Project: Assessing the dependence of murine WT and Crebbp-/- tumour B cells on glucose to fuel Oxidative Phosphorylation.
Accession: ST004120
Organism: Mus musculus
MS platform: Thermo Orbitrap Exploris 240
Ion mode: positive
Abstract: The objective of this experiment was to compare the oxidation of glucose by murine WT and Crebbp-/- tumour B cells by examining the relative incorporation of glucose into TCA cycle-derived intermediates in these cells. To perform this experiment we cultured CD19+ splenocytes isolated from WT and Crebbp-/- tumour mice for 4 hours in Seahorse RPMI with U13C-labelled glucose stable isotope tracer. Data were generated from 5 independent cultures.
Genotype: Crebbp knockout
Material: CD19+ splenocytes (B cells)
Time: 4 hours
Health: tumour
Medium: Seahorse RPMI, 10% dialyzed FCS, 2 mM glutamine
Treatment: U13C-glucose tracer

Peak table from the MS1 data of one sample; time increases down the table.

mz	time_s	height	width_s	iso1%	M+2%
804.591	80	2.8e5	12	-	-
223.064	80	2.5e5	8	-	-
451.383	80	2.3e5	15	-	-
196.651	80	1.9e5	7	-	-
183.140	80	1.7e5	12	-	-
88.514	80	1.7e5	13	-	-
704.559	81	7.5e5	16	58	-
732.589	81	6.6e5	12	-	-
440.358	81	5.0e5	12	-	-
470.369	81	4.4e5	8	-	-
864.648	81	4.2e5	17	-	-
85.399	81	4.2e5	16	-	-
767.579	81	3.5e5	15	-	-
426.343	81	3.3e5	8	-	-
87.623	81	2.2e5	15	-	-
774.601	82	1.0e6	19	53	17
87.512	82	9.1e5	18	-	-
355.285	82	8.7e5	13	33	-
805.558	82	7.7e5	14	-	-
373.295	82	7.5e5	11	-	-
387.193	82	7.1e5	11	36	-
742.574	82	6.7e5	17	-	-
84.733	82	6.1e5	13	-	-
790.576	82	5.9e5	13	-	-
783.637	82	4.7e5	16	-	-
405.321	82	4.6e5	10	-	-
514.395	82	4.3e5	11	-	-
87.399	82	4.3e5	19	-	-
784.635	82	4.0e5	15	-	-
812.654	82	3.6e5	15	58	-
432.258	82	3.6e5	12	-	-
716.559	82	3.5e5	17	-	-
81.730	82	3.3e5	18	-	-
810.653	82	3.1e5	16	-	-
149.023	82	3.0e5	18	-	-
628.183	82	2.9e5	8	-	-
410.348	82	2.9e5	11	-	-
756.588	82	2.8e5	19	-	-
539.523	82	2.5e5	15	-	-
84.956	82	2.4e5	17	-	-
498.401	82	2.3e5	7	-	-
190.398	82	2.3e5	8	-	-
90.290	82	2.2e5	17	-	-
799.605	82	2.1e5	17	-	-
189.894	82	2.1e5	9	-	-
85.847	82	1.8e5	10	-	-
196.147	82	1.8e5	10	-	-
78.616	82	1.6e5	9	-	-
279.159	83	7.9e5	15	-	-
798.635	83	7.0e5	19	-	-
460.270	83	6.8e5	16	-	-
387.311	83	4.0e5	15	-	-
226.993	83	3.8e5	22	-	-
731.579	83	3.6e5	17	-	-
82.732	83	3.4e5	17	-	-
81.618	83	3.3e5	17	-	-
678.508	83	3.1e5	17	-	-
352.306	83	2.9e5	10	-	-
92.845	83	1.9e5	11	-	-
450.379	84	6.9e5	15	-	-
840.644	84	4.3e5	15	-	-
404.220	84	4.0e5	12	-	-
798.533	84	3.1e5	11	-	-
711.556	84	3.0e5	14	-	-
824.617	84	2.6e5	16	-	-
108.060	84	2.4e5	11	-	-
79.842	84	1.8e5	11	-	-
103.803	84	1.7e5	8	-	-
824.653	84	8.2e5	17	50	-
329.005	84	6.9e5	10	-	-
331.284	84	6.3e5	22	-	-
83.068	84	5.1e5	20	-	-
243.685	84	5.0e5	8	-	-
692.559	84	4.8e5	13	-	-
731.605	84	4.4e5	13	-	-
658.543	84	4.4e5	16	47	-
396.332	84	4.0e5	13	-	-
729.591	84	3.6e5	18	72	-
689.560	84	3.5e5	13	-	-
816.644	84	3.2e5	16	-	-
723.601	84	3.2e5	6	-	-
78.287	84	2.7e5	16	-	-
235.190	84	2.6e5	5	-	-
87.624	84	2.3e5	19	-	-
135.080	84	2.1e5	7	-	-
739.587	85	1.0e6	19	23	-
770.501	85	6.6e5	12	52	-
76.286	85	6.2e5	15	-	-
327.008	85	6.1e5	10	-	-
79.401	85	6.1e5	16	-	-
78.175	85	5.9e5	16	-	-
81.731	85	4.9e5	19	-	-
397.201	85	4.7e5	13	-	-
679.569	85	4.0e5	9	-	-
295.118	85	3.5e5	13	-	-
850.669	85	3.1e5	18	-	-
362.759	85	3.0e5	9	-	-
402.339	85	2.8e5	7	-	-
79.512	85	2.5e5	16	-	-
76.398	85	2.4e5	14	-	-
242.175	85	2.3e5	9	-	-
461.273	85	2.1e5	7	-	-
227.164	85	1.9e5	9	-	-
701.560	86	9.3e5	16	66	-
119.085	86	7.1e5	12	-	-
458.235	86	5.5e5	10	-	-
728.560	86	5.3e5	24	-	-
183.078	86	3.8e5	5	-	-
209.154	86	3.7e5	15	-	-
760.528	86	3.1e5	18	-	-
809.653	86	2.9e5	14	-	-
750.619	86	2.5e5	23	-	-
82.515	86	1.5e5	5	-	-
207.159	87	9.7e5	5	-	-
741.640	87	8.8e5	17	-	-
428.374	87	8.3e5	12	-	-
785.652	87	6.4e5	18	60	-
376.342	87	4.4e5	25	-	-
732.614	87	4.1e5	18	-	-
675.545	87	3.7e5	12	-	-
351.243	87	3.1e5	5	-	-
374.307	87	3.0e5	17	-	-
224.186	87	2.6e5	5	-	-
550.387	87	2.5e5	10	-	-
707.597	87	2.3e5	12	-	-
225.149	87	1.8e5	5	-	-
570.356	87	1.6e5	5	-	-
228.196	88	1.0e6	15	-	-
691.530	88	4.5e5	13	-	-
429.377	88	4.0e5	9	-	-
510.392	88	3.9e5	7	-	-
158.154	88	3.6e5	11	-	-
564.359	88	3.1e5	9	-	-
608.386	88	2.7e5	6	-	-
826.668	88	2.3e5	11	-	-
90.410	88	1.5e5	7	-	-
348.311	89	4.9e5	23	-	-
438.298	89	3.2e5	5	-	-
800.653	89	3.1e5	18	-	-
520.332	89	3.1e5	7	-	-
163.075	89	1.9e5	16	-	-
700.590	89	1.7e5	5	-	-
815.692	90	4.7e5	20	-	-
476.307	90	4.5e5	7	-	-
538.387	90	4.0e5	11	-	-
544.340	90	4.0e5	10	-	-
226.180	90	3.9e5	16	-	-
454.293	90	3.9e5	8	-	-
546.355	90	3.5e5	13	-	-
244.191	90	2.9e5	12	-	-
466.329	90	2.8e5	12	-	-
399.358	90	2.3e5	5	-	-
441.208	90	2.1e5	10	-	-
482.324	91	1.1e6	9	30	-
398.327	91	9.2e5	9	37	-
480.345	91	4.8e5	10	-	-
524.345	91	2.5e5	7	-	-
444.369	91	2.2e5	5	-	-
124.085	91	1.7e5	5	-	-
179.128	92	1.1e6	5	-	-
508.376	92	6.4e5	10	36	-
518.322	92	4.4e5	8	-	-
136.112	92	4.3e5	80	-	-
432.280	92	4.2e5	7	-	-
371.327	93	1.0e6	6	-	-
193.143	93	6.9e5	5	-	-
388.254	93	4.1e5	5	-	-
496.316	93	3.2e5	7	-	-
172.133	93	3.2e5	7	-	-
370.295	93	2.9e5	5	-	-
719.561	93	2.5e5	20	-	-
442.353	93	2.3e5	5	-	-
416.337	94	7.2e5	5	-	-
344.280	94	7.0e5	4	-	-
313.176	94	6.4e5	5	-	-
494.324	94	5.3e5	6	-	-
344.228	94	5.2e5	5	-	-
468.309	94	4.6e5	6	-	-
300.290	94	3.8e5	14	-	-
336.181	94	3.5e5	13	-	-
402.349	94	3.2e5	9	-	-
262.144	94	2.5e5	11	-	-
226.144	94	2.1e5	11	-	-
197.117	94	1.9e5	10	-	-
288.144	94	1.8e5	9	-	-
171.102	94	1.7e5	10	-	-
422.185	94	1.1e6	4	-	-
228.123	94	1.1e6	5	-	-
165.112	94	1.0e6	4	-	-
239.149	94	9.9e5	3	-	-
315.264	94	8.2e5	3	-	-
300.202	94	6.7e5	4	-	-
388.306	94	3.5e5	5	-	-
182.139	94	3.1e5	5	-	-
183.102	94	2.9e5	10	-	-
180.102	94	2.9e5	10	-	-
167.107	94	2.4e5	9	-	-
193.134	94	2.0e5	10	-	-
173.117	94	1.2e5	9	-	-
260.186	95	1.1e6	4	-	-
